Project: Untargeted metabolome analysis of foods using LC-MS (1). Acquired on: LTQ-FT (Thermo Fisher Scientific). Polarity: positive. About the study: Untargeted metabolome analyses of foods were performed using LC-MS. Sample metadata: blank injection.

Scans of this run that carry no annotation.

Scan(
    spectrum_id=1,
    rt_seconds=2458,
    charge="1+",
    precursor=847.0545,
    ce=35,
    mzs=[363.764,587.198,660.338,808.102,811.566,829.730,835.659,837.663,839.204],
    intensities=[48.9,77.9,50.0,25.1,67.2,15.3,100.0,29.1,40.7]
)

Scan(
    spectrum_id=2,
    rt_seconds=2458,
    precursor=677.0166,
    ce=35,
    mzs=[321.151,425.361,453.025,455.275,497.258,577.189,631.107,633.470,640.024,640.970,657.066,659.202,661.768],
    intensities=[18.8,100.0,20.7,35.2,33.6,36.5,53.9,9.7,26.0,26.7,16.4,9.7,9.8]
)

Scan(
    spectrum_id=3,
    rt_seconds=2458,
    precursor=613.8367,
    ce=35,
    mzs=[398.324,516.210,568.260,576.933],
    intensities=[82.0,100.0,60.5,16.3]
)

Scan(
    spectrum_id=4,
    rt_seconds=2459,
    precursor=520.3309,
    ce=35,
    mzs=[503.334],
    intensities=[100.0]
)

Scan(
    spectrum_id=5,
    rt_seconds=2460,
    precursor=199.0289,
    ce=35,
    mzs=[83.043,94.883,96.014,96.956,98.114,100.030,106.958,113.965,115.003,120.856,122.156,123.164,129.082,135.065,139.109,156.952,157.890,162.988,171.146,176.006,181.032],
    intensities=[11.2,13.0,7.0,26.6,4.6,4.5,12.6,7.7,7.3,10.9,4.6,4.9,7.0,4.4,10.5,12.4,100.0,14.5,4.4,4.4,73.1]
)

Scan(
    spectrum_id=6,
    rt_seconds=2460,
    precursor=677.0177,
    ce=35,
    mzs=[313.118,486.312,527.260,530.358,559.111,567.159,645.015,658.427,659.750,664.986],
    intensities=[14.4,21.4,16.1,16.3,11.1,5.3,23.5,100.0,36.5,28.8]
)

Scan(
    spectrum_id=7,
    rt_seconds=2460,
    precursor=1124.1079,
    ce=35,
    mzs=[788.761,890.067,991.817,1099.264],
    intensities=[68.6,50.6,100.0,21.7]
)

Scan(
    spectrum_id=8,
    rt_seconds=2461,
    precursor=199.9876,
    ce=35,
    mzs=[98.114,122.137,158.917,177.086],
    intensities=[17.4,4.4,100.0,5.0]
)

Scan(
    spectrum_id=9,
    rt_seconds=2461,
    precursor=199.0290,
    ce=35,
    mzs=[71.967,81.047,82.077,82.980,93.067,99.907,100.933,107.078,108.951,112.116,113.929,121.082,122.850,124.161,125.073,128.119,135.041,139.139,141.845,158.010,162.984,181.097],
    intensities=[10.5,4.1,4.4,29.4,9.3,22.1,7.5,20.2,15.1,4.1,4.9,54.2,6.9,23.4,10.8,13.5,32.7,5.1,10.9,100.0,4.9,80.8]
)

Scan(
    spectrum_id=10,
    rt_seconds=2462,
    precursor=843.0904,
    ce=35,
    mzs=[347.508,456.057],
    intensities=[100.0,28.6]
)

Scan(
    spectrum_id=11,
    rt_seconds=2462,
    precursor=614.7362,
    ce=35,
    mzs=[393.024,453.062,525.991,551.060,568.366,595.788,596.833,605.954],
    intensities=[5.0,31.4,13.2,15.5,100.0,36.7,56.2,54.2]
)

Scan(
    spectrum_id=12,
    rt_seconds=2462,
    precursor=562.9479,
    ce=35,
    mzs=[372.055,417.444,425.152,434.797,474.762,491.407,500.558,521.650,527.450,531.871,540.509,544.949,545.618,554.406],
    intensities=[7.0,29.3,27.9,22.6,73.4,11.1,7.4,11.1,13.4,20.6,63.3,11.5,23.9,100.0]
)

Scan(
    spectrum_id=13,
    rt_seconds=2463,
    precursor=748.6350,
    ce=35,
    mzs=[438.848,625.203,660.581,700.742,712.800,713.470,722.446,729.754,730.897],
    intensities=[23.2,16.4,100.0,26.2,31.8,98.5,18.9,30.1,95.5]
)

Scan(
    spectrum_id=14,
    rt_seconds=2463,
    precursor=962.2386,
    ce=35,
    mzs=[869.833,915.449,945.099,945.749],
    intensities=[100.0,64.3,39.6,7.6]
)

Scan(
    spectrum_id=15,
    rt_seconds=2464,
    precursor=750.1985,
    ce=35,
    mzs=[419.238,548.009,661.497,676.376,694.425,705.457,714.977,725.476,728.216,732.107,740.463],
    intensities=[27.6,41.8,7.9,81.7,26.4,38.7,19.7,11.8,34.2,33.9,100.0]
)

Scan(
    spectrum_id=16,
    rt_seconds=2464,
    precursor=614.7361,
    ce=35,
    mzs=[282.590],
    intensities=[100.0]
)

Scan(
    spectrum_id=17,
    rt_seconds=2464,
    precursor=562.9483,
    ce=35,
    mzs=[465.352,503.702,516.043,517.042,526.867,545.041,545.686,550.340,553.956],
    intensities=[77.0,9.6,55.6,53.5,13.9,26.0,100.0,9.6,86.4]
)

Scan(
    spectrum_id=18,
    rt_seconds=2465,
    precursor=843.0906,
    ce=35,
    mzs=[286.565,834.469],
    intensities=[20.3,100.0]
)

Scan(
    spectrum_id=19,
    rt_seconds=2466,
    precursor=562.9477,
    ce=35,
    mzs=[502.118,522.276,527.206],
    intensities=[100.0,82.6,59.9]
)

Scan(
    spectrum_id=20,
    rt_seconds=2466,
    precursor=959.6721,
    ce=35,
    mzs=[657.738,881.534,912.562],
    intensities=[100.0,43.8,95.7]
)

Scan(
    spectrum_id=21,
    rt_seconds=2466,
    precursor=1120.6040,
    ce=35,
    mzs=[870.117,878.152],
    intensities=[50.4,100.0]
)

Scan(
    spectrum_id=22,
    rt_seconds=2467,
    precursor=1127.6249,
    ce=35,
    mzs=[1000.681,1022.018,1109.066],
    intensities=[19.3,100.0,56.3]
)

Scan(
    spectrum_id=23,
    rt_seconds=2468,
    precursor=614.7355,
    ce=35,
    mzs=[300.054,485.196,508.116,554.684,571.952,574.059,591.116,595.922,597.377,600.005],
    intensities=[21.4,23.8,33.6,100.0,27.0,9.7,30.3,30.0,31.5,18.6]
)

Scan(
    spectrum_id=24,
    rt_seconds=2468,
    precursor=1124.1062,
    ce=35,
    mzs=[468.444,605.859,671.003,942.813],
    intensities=[41.8,37.8,32.0,100.0]
)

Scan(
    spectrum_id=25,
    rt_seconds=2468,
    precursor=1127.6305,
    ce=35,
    mzs=[904.599,984.437,1091.703],
    intensities=[66.4,100.0,54.3]
)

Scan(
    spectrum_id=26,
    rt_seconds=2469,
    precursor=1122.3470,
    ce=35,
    mzs=[565.888,654.350,662.311,778.145,779.152,858.301,878.285,879.266,890.100,891.146,990.125,991.108],
    intensities=[9.0,8.7,8.3,10.2,9.6,15.8,38.3,14.8,58.7,15.8,100.0,31.4]
)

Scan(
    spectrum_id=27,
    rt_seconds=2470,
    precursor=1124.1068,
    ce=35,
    mzs=[1105.971],
    intensities=[100.0]
)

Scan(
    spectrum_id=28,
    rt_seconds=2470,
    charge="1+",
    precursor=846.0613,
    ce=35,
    mzs=[371.446,449.785,676.103,824.556,828.129],
    intensities=[45.8,71.3,46.0,100.0,31.8]
)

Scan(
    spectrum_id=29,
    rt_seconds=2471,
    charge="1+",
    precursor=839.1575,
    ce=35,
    mzs=[621.524,769.677,821.031,827.195,828.962],
    intensities=[37.2,4.6,14.4,100.0,52.8]
)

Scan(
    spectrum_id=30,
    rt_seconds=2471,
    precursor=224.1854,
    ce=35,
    mzs=[182.948,207.153],
    intensities=[100.0,51.0]
)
